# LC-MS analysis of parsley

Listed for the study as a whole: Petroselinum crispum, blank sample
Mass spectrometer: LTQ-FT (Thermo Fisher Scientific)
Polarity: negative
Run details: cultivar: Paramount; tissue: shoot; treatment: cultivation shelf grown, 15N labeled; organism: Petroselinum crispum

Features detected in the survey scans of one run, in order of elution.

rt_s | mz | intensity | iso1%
2550 | 1013.482 | 2.6e4 | 50
2550 | 681.261 | 2.6e4 | 36
2550 | 827.204 | 2.5e4 | 35
2552 | 461.203 | 9.9e4 | 22
2552 | 1009.450 | 7.9e4 | 49
2552 | 1001.482 | 2.2e4 | 49
2555 | 595.224 | 4.4e4 | 33
2555 | 1095.488 | 3.5e4 | 49
2555 | 543.172 | 2.6e4 | 35
2555 | 507.200 | 2.2e4 | -
2557 | 725.193 | 5.3e4 | -
2558 | 1137.427 | 3.2e4 | 60
2558 | 847.325 | 2.1e4 | 43
2560 | 377.182 | 3.4e4 | -
2562 | 1051.390 | 6.7e4 | 52
2562 | 385.114 | 6.4e4 | 19
2564 | 975.300 | 3.2e4 | 50
2566 | 579.136 | 1.2e5 | 30
2566 | 463.182 | 3.6e4 | -
2566 | 441.198 | 3.1e4 | 18
2566 | 945.288 | 2.6e4 | 44
2566 | 625.140 | 2.6e4 | 41
2566 | 585.159 | 2.6e4 | 37
2566 | 1169.324 | 2.4e4 | 55
2566 | 497.224 | 2.4e4 | -
2566 | 709.271 | 2.2e4 | 47
2568 | 545.188 | 8.8e4 | 22
2568 | 697.365 | 7.2e4 | 33
2568 | 723.199 | 3.8e4 | 31
2568 | 1177.385 | 3.0e4 | 72
2568 | 433.208 | 3.0e4 | 33
2568 | 393.177 | 2.7e4 | -
2568 | 614.155 | 2.2e4 | -
2568 | 589.165 | 2.1e4 | -
2570 | 983.363 | 4.4e4 | 49
2570 | 1083.408 | 4.4e4 | 50
2570 | 341.124 | 3.8e4 | 20
2570 | 689.723 | 3.5e4 | -
2570 | 459.151 | 3.1e4 | 32
2570 | 1003.331 | 2.2e4 | -
2570 | 761.252 | 2.1e4 | 37
2572 | 383.135 | 5.7e4 | 20
2572 | 1093.437 | 4.3e4 | 52
2572 | 1255.426 | 3.1e4 | -
2572 | 863.320 | 2.5e4 | 36
2572 | 349.187 | 2.3e4 | -
2574 | 609.146 | 6.8e4 | 30
2574 | 913.373 | 5.7e4 | 41
2574 | 503.250 | 3.7e4 | 34
2574 | 475.219 | 3.6e4 | -
2574 | 335.171 | 2.5e4 | -
2574 | 940.282 | 2.3e4 | -
2574 | 945.272 | 2.2e4 | -
2576 | 989.331 | 6.5e4 | 46
2576 | 485.224 | 4.5e4 | 22
2576 | 355.086 | 3.4e4 | 22
2576 | 653.209 | 3.1e4 | 33
2576 | 443.193 | 3.0e4 | 23
2576 | 565.180 | 2.4e4 | -
2579 | 1085.389 | 1.1e5 | 49
2579 | 859.419 | 8.9e4 | 38
2579 | 825.211 | 2.5e4 | 47
2579 | 829.308 | 2.1e4 | -
2579 | 951.352 | 2.1e4 | 43
2581 | 591.266 | 4.0e4 | 25
2581 | 711.178 | 3.5e4 | 40
2581 | 749.243 | 3.4e4 | 33
2581 | 499.219 | 2.4e4 | -
2581 | 521.188 | 2.2e4 | -
2583 | 939.279 | 4.0e4 | -
2583 | 1256.430 | 2.3e4 | -
2585 | 1159.367 | 9.6e4 | 59
2585 | 823.243 | 5.1e4 | 33
2585 | 689.723 | 4.5e4 | -
2587 | 521.203 | 4.9e4 | 40
2587 | 695.228 | 3.2e4 | 39
2587 | 769.386 | 2.5e4 | 42
2587 | 977.258 | 2.4e4 | 49
2587 | 614.148 | 2.1e4 | -
2589 | 643.224 | 1.1e5 | 34
2589 | 857.403 | 6.9e4 | 35
2589 | 641.303 | 5.3e4 | 29
2589 | 1107.407 | 2.9e4 | 59
2591 | 419.192 | 3.3e4 | -
2591 | 581.318 | 2.9e4 | 29
2591 | 771.402 | 2.7e4 | 50
2591 | 763.282 | 2.5e4 | 43
2593 | 843.324 | 1.1e5 | 44
2593 | 655.255 | 4.8e4 | 33
2593 | 583.224 | 4.6e4 | 24
2593 | 379.197 | 2.0e4 | -
2597 | 417.177 | 3.9e4 | -
2597 | 1041.253 | 2.4e4 | 49
2599 | 695.349 | 4.8e4 | 37
2599 | 567.266 | 3.5e4 | 31
2599 | 647.219 | 3.0e4 | 32
2602 | 395.192 | 6.2e4 | 17
2602 | 923.304 | 2.7e4 | 45
2602 | 495.208 | 2.5e4 | -
2602 | 461.239 | 2.4e4 | -
2602 | 473.203 | 2.3e4 | -
2602 | 711.344 | 2.2e4 | 42
2602 | 441.198 | 2.1e4 | -
2604 | 519.172 | 6.7e4 | 20
2604 | 415.161 | 4.4e4 | 22
2606 | 829.277 | 6.1e4 | 34
2606 | 473.166 | 6.0e4 | 19
2606 | 741.188 | 5.2e4 | 28
2606 | 821.345 | 3.9e4 | 38
2606 | 569.224 | 3.5e4 | 31
2606 | 1045.334 | 3.4e4 | 52
2606 | 729.255 | 3.1e4 | 38
2606 | 695.183 | 3.0e4 | 27
2606 | 665.302 | 2.5e4 | 25
2606 | 809.345 | 2.5e4 | 41
2606 | 371.171 | 2.0e4 | -
2608 | 771.272 | 8.8e4 | 41
2608 | 769.256 | 4.4e4 | 42
2608 | 829.314 | 2.6e4 | 56
2608 | 879.329 | 2.1e4 | 44
2610 | 619.188 | 2.6e4 | -
2610 | 809.310 | 2.3e4 | 33
2610 | 787.209 | 2.1e4 | 49
2613 | 355.103 | 6.5e4 | -
2613 | 569.245 | 5.9e4 | 22
2613 | 545.224 | 3.0e4 | 21
2613 | 1009.506 | 2.8e4 | 42
2613 | 895.418 | 2.2e4 | 50
2613 | 855.330 | 2.2e4 | 33
2615 | 717.261 | 4.8e4 | 34
2615 | 1075.345 | 4.7e4 | 49
2615 | 750.291 | 4.5e4 | 26
2615 | 849.359 | 3.4e4 | 43
2615 | 691.245 | 2.4e4 | 36
2617 | 613.214 | 8.8e4 | 26
2617 | 361.150 | 4.6e4 | 13
2617 | 901.300 | 3.9e4 | 55
2617 | 923.320 | 2.3e4 | 49
2619 | 591.193 | 1.1e5 | 23
2619 | 703.167 | 6.5e4 | 30
2619 | 545.188 | 6.4e4 | 22
2619 | 741.301 | 2.2e4 | 40
2622 | 393.177 | 4.0e4 | -
2622 | 535.182 | 3.2e4 | 29
2622 | 547.113 | 2.1e4 | -
2624 | 565.193 | 1.1e5 | 33
2624 | 697.365 | 5.9e4 | 35
2624 | 349.187 | 3.2e4 | 19
2624 | 741.240 | 2.3e4 | 31
2626 | 501.234 | 2.8e4 | 23
2626 | 1081.277 | 2.6e4 | 65
2628 | 1037.287 | 4.7e4 | 45
2628 | 347.057 | 2.8e4 | -
2628 | 657.203 | 2.7e4 | 33
2628 | 715.376 | 2.2e4 | -
2630 | 303.067 | 4.5e4 | 19
2630 | 719.232 | 4.3e4 | 33
2630 | 633.240 | 3.6e4 | 30
2630 | 433.114 | 2.3e4 | -
2630 | 763.222 | 2.1e4 | 30
2630 | 1067.298 | 2.1e4 | 60
2632 | 375.166 | 9.6e4 | 14
2632 | 765.238 | 9.4e4 | 39
2632 | 583.334 | 3.5e4 | 28
2634 | 431.156 | 4.0e4 | 23
2634 | 441.198 | 3.8e4 | 15
2636 | 467.120 | 5.7e4 | 20
2636 | 693.261 | 2.7e4 | 36
2638 | 547.240 | 7.8e4 | 28
2640 | 609.219 | 4.3e4 | 30
2640 | 609.146 | 3.7e4 | 37
2640 | 857.200 | 2.6e4 | 43
2643 | 729.255 | 3.0e4 | 44
2643 | 547.167 | 2.1e4 | -
2645 | 695.146 | 2.9e4 | -
2647 | 713.260 | 5.4e4 | 41
2647 | 755.183 | 3.9e4 | 33
2647 | 1069.306 | 3.5e4 | 49
2647 | 483.209 | 3.4e4 | 24
2649 | 383.135 | 9.7e4 | 19
2649 | 761.266 | 7.1e4 | 39
2649 | 587.198 | 5.5e4 | 33
2649 | 945.419 | 3.5e4 | 55
2649 | 1129.386 | 3.1e4 | 55
2649 | 547.204 | 2.9e4 | -
2651 | 373.187 | 4.8e4 | 20
2651 | 783.366 | 2.9e4 | 32
2651 | 871.383 | 2.8e4 | 42
2653 | 1093.364 | 5.7e4 | 47
2655 | 417.177 | 8.5e4 | 22
2655 | 631.225 | 7.5e4 | 32
2655 | 1351.368 | 6.8e4 | 59
2655 | 835.361 | 5.7e4 | 44
2655 | 465.198 | 4.0e4 | 25
2655 | 631.188 | 3.9e4 | -
2655 | 877.299 | 3.2e4 | 49
2657 | 1139.371 | 5.6e4 | 49
2657 | 905.367 | 5.0e4 | 51
2657 | 603.157 | 3.8e4 | 30
2657 | 1163.370 | 3.6e4 | 62
2657 | 655.255 | 3.4e4 | 36
2657 | 613.250 | 3.2e4 | 35
2659 | 487.182 | 7.1e4 | 25
2659 | 881.366 | 5.6e4 | 40
2659 | 951.372 | 3.7e4 | 32
2659 | 785.277 | 2.7e4 | 39
2659 | 881.402 | 2.5e4 | 38
2661 | 841.408 | 3.7e4 | 40
2661 | 855.388 | 3.0e4 | 40
2661 | 477.198 | 2.9e4 | -
2661 | 737.189 | 2.5e4 | 42
2663 | 417.213 | 3.3e4 | 24
2663 | 943.403 | 3.3e4 | 49
2663 | 615.193 | 3.2e4 | -
2665 | 921.435 | 7.3e4 | 45
2665 | 597.240 | 6.3e4 | 22
2665 | 968.444 | 2.3e4 | -
2665 | 683.183 | 2.1e4 | -
2667 | 687.214 | 8.5e4 | 30
2667 | 637.271 | 4.3e4 | 30
2667 | 729.391 | 3.5e4 | -
2667 | 559.167 | 2.4e4 | -
2669 | 589.250 | 8.9e4 | 25
2669 | 855.288 | 4.0e4 | 41
2669 | 767.371 | 3.4e4 | 29
2669 | 919.419 | 3.2e4 | 45
2669 | 566.246 | 2.3e4 | 38
2669 | 869.402 | 2.2e4 | -
2669 | 539.227 | 2.1e4 | -
2671 | 457.171 | 5.0e4 | 14
2671 | 415.161 | 2.8e4 | 18
2671 | 935.413 | 2.0e4 | 50
2673 | 593.281 | 3.5e4 | -
2673 | 501.234 | 2.3e4 | 32
2675 | 733.220 | 5.5e4 | 40
2675 | 613.214 | 4.8e4 | 27
2675 | 635.125 | 4.4e4 | 35
2675 | 463.219 | 3.3e4 | 30
2677 | 769.386 | 4.6e4 | 42
2677 | 761.345 | 2.5e4 | -
2677 | 675.250 | 2.2e4 | 49
2678 | 629.172 | 5.5e4 | 30
2678 | 813.376 | 4.1e4 | 43
2678 | 697.266 | 3.8e4 | -
2678 | 811.360 | 3.7e4 | 35
2678 | 529.214 | 2.9e4 | -
2678 | 883.382 | 2.5e4 | 63
2678 | 727.375 | 2.4e4 | 39
2681 | 763.222 | 4.3e4 | 39
2681 | 483.208 | 2.9e4 | -
2681 | 621.276 | 2.4e4 | 41
2683 | 827.298 | 2.9e4 | 39
2683 | 461.239 | 2.3e4 | -
2684 | 547.204 | 5.7e4 | -
2684 | 565.156 | 5.5e4 | 28
2684 | 1017.441 | 2.9e4 | 42
2684 | 611.162 | 2.8e4 | -
2686 | 431.098 | 9.9e4 | 20
2686 | 453.140 | 4.1e4 | -
2686 | 863.261 | 3.3e4 | -
2686 | 933.325 | 3.3e4 | 44
2686 | 515.177 | 2.5e4 | -
2686 | 501.162 | 2.5e4 | -
2688 | 781.229 | 1.1e5 | 35
2688 | 693.131 | 1.1e5 | 30
2688 | 843.200 | 8.5e4 | 44
2688 | 977.258 | 5.5e4 | 48
2688 | 959.305 | 4.7e4 | 42
2688 | 565.178 | 4.4e4 | 26
2688 | 699.381 | 4.3e4 | 30
2688 | 513.256 | 4.0e4 | -
2688 | 561.183 | 3.3e4 | -
2688 | 1019.458 | 3.3e4 | 44
2688 | 549.220 | 2.8e4 | -
2688 | 899.283 | 2.3e4 | -
2690 | 879.351 | 6.3e4 | 34
2690 | 431.156 | 5.9e4 | -
2690 | 863.202 | 4.5e4 | 54
2690 | 1087.281 | 4.5e4 | 41
2690 | 1109.371 | 3.2e4 | 55
2690 | 915.352 | 2.9e4 | 58
2690 | 819.236 | 2.7e4 | 40
2690 | 779.281 | 2.5e4 | -
2690 | 511.240 | 2.2e4 | -
2693 | 927.278 | 7.9e4 | 48
2693 | 937.284 | 7.4e4 | 38
2693 | 1011.358 | 7.1e4 | 39
2693 | 759.219 | 6.7e4 | 45
2693 | 545.116 | 5.7e4 | -
2693 | 599.256 | 5.4e4 | -
2693 | 875.319 | 4.1e4 | -
2693 | 525.183 | 3.9e4 | -
2693 | 1235.299 | 3.6e4 | 66
2693 | 865.299 | 3.2e4 | -
2693 | 909.267 | 2.5e4 | -
2693 | 347.117 | 2.5e4 | -
2693 | 823.154 | 2.4e4 | -
2693 | 1095.489 | 2.3e4 | 51
2695 | 1105.234 | 6.1e4 | 52
2695 | 923.341 | 4.9e4 | 41
2695 | 1223.300 | 4.9e4 | 50
2695 | 985.321 | 4.4e4 | -
2695 | 1267.395 | 4.3e4 | 70
2695 | 827.263 | 3.5e4 | -
2695 | 717.117 | 3.0e4 | -
2697 | 823.170 | 7.4e4 | -
2697 | 933.435 | 5.4e4 | 56
2697 | 817.262 | 5.3e4 | 29
2697 | 1163.278 | 3.8e4 | -
2697 | 413.097 | 3.5e4 | -
2697 | 947.414 | 2.9e4 | 59
2697 | 840.151 | 2.6e4 | -
2697 | 1105.459 | 2.4e4 | -
2697 | 971.306 | 2.4e4 | -
2697 | 1167.413 | 2.4e4 | -
2697 | 841.279 | 2.1e4 | -
2699 | 1045.344 | 9.9e4 | -
2699 | 1293.343 | 8.1e4 | -
2699 | 1117.293 | 6.3e4 | 43
2699 | 995.327 | 5.9e4 | 45
2699 | 839.171 | 4.4e4 | -
2699 | 991.477 | 4.1e4 | 91
2699 | 1069.403 | 3.8e4 | 61
2699 | 561.637 | 3.2e4 | -
2699 | 1282.347 | 3.1e4 | -
2699 | 564.724 | 3.1e4 | -
2699 | 450.508 | 3.1e4 | -
2699 | 919.193 | 2.7e4 | -
2699 | 567.339 | 2.7e4 | -
2699 | 886.250 | 2.5e4 | -
2699 | 745.546 | 2.4e4 | -
2699 | 1047.351 | 2.3e4 | -
2699 | 844.095 | 2.2e4 | -
2701 | 750.211 | 8.6e4 | -
2701 | 962.256 | 8.3e4 | -
2701 | 705.189 | 8.3e4 | 35
2701 | 967.432 | 7.9e4 | -
2701 | 1124.129 | 7.1e4 | -
2701 | 561.199 | 7.0e4 | -
2701 | 748.650 | 6.9e4 | -
2701 | 959.688 | 6.9e4 | -
2701 | 747.094 | 6.8e4 | -
2701 | 481.136 | 6.5e4 | -
2701 | 614.169 | 6.0e4 | -
2701 | 775.160 | 5.5e4 | 37
2701 | 690.938 | 5.3e4 | -
2701 | 1125.888 | 5.0e4 | -
2701 | 176.252 | 4.6e4 | -
2701 | 1381.841 | 4.4e4 | -
2701 | 472.143 | 4.4e4 | -
2701 | 552.752 | 4.3e4 | -
2701 | 674.489 | 4.1e4 | -
2701 | 1061.411 | 3.9e4 | -
2701 | 845.086 | 3.8e4 | -
2701 | 1343.901 | 3.6e4 | -
2701 | 939.350 | 3.5e4 | 36
2701 | 789.641 | 3.4e4 | -
2701 | 519.590 | 3.0e4 | -
2701 | 934.149 | 2.7e4 | -
2701 | 368.505 | 2.7e4 | -
2701 | 615.194 | 2.4e4 | -
2701 | 368.509 | 2.2e4 | -
2701 | 939.372 | 2.2e4 | -
2701 | 885.305 | 2.2e4 | 70
2704 | 325.093 | 7.2e4 | -
2704 | 940.309 | 4.9e4 | 37
2704 | 469.145 | 4.7e4 | -
2704 | 1409.428 | 4.3e4 | -
2704 | 935.155 | 3.5e4 | 43
2704 | 469.119 | 3.5e4 | -
2704 | 940.217 | 3.3e4 | -
2704 | 1005.456 | 3.1e4 | -
2704 | 963.236 | 2.9e4 | 80
2704 | 520.342 | 2.6e4 | -
2704 | 345.473 | 2.5e4 | -
2704 | 881.308 | 2.3e4 | -
2704 | 957.133 | 2.3e4 | -
2704 | 1118.884 | 2.1e4 | -
2706 | 517.720 | 9.6e4 | -
2706 | 562.956 | 9.0e4 | -
2706 | 612.651 | 8.1e4 | -
2706 | 1351.386 | 7.7e4 | 79
2706 | 885.248 | 7.6e4 | -
2706 | 939.217 | 6.2e4 | 53
2706 | 1046.347 | 6.0e4 | -
2706 | 187.861 | 5.4e4 | -
2706 | 881.268 | 5.3e4 | -
2706 | 603.157 | 5.1e4 | -
2706 | 939.339 | 5.0e4 | 35
2706 | 1019.363 | 4.9e4 | 61
2706 | 921.246 | 4.8e4 | -
2706 | 939.328 | 4.1e4 | 42
2706 | 483.725 | 4.1e4 | -
2706 | 841.133 | 3.9e4 | -
2706 | 615.798 | 3.5e4 | -
2706 | 613.696 | 3.5e4 | -
2706 | 961.320 | 3.0e4 | -
2706 | 1129.329 | 2.9e4 | 69
2706 | 939.360 | 2.9e4 | 43
2706 | 1071.288 | 2.5e4 | -
